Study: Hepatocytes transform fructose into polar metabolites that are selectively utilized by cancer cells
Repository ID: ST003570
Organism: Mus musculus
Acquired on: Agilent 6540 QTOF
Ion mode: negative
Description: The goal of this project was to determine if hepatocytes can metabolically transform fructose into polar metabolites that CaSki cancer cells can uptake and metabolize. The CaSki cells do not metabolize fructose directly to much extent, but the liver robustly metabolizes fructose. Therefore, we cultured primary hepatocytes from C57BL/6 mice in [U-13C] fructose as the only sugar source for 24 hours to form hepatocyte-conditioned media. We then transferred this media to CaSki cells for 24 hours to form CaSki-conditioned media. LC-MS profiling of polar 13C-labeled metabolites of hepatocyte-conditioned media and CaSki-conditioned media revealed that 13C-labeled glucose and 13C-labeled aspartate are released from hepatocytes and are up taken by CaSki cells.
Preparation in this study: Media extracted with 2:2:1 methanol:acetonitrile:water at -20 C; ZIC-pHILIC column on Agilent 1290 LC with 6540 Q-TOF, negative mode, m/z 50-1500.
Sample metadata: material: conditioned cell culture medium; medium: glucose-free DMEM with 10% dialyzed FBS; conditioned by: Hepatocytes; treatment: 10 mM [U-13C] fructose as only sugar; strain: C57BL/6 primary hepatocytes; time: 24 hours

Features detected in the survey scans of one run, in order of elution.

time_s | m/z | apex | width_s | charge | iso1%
982 | 240.997 | 9.0e2 | 16 | - | -
983 | 150.996 | 6.1e2 | 15 | - | -
983 | 220.921 | 5.9e2 | 34 | - | -
983 | 550.847 | 5.8e2 | 10 | - | -
984 | 112.939 | 1.1e3 | 25 | - | -
984 | 194.929 | 9.9e2 | 15 | - | -
984 | 194.871 | 7.0e2 | 19 | - | -
984 | 296.996 | 6.6e2 | 20 | - | -
985 | 283.268 | 8.1e2 | 23 | - | -
985 | 330.913 | 6.5e2 | 24 | - | -
985 | 340.992 | 5.9e2 | 11 | - | -
987 | 280.987 | 1.0e3 | 8 | - | -
987 | 564.932 | 6.7e2 | 10 | - | -
987 | 228.995 | 6.5e2 | 11 | - | -
988 | 170.998 | 7.8e2 | 31 | - | -
988 | 245.885 | 7.6e2 | 12 | - | -
988 | 107.935 | 7.4e2 | 10 | - | -
989 | 180.993 | 6.5e2 | 22 | - | -
990 | 147.032 | 7.3e2 | 37 | - | -
991 | 550.838 | 7.7e2 | 9 | - | -
992 | 125.904 | 7.8e2 | 16 | - | -
992 | 564.939 | 7.3e2 | 9 | - | -
992 | 579.805 | 6.2e2 | 12 | - | -
993 | 191.135 | 1.6e3 | 28 | - | -
994 | 274.923 | 1.2e3 | 21 | - | -
994 | 352.932 | 1.0e3 | 11 | - | -
994 | 140.982 | 8.3e2 | 12 | - | -
994 | 374.880 | 7.9e2 | 24 | - | -
994 | 900.808 | 6.3e2 | 19 | - | -
995 | 196.944 | 1.4e3 | 9 | - | -
995 | 403.831 | 1.4e3 | 6 | - | -
995 | 230.987 | 1.0e3 | 8 | - | -
995 | 348.873 | 6.9e2 | 19 | - | -
996 | 550.843 | 8.3e2 | 36 | - | -
996 | 268.994 | 7.1e2 | 9 | - | -
997 | 288.906 | 5.6e2 | 5 | - | -
998 | 403.836 | 1.4e3 | 34 | - | -
998 | 351.929 | 1.1e3 | 20 | - | -
998 | 448.901 | 8.6e2 | 18 | - | -
998 | 281.939 | 5.7e2 | 13 | - | -
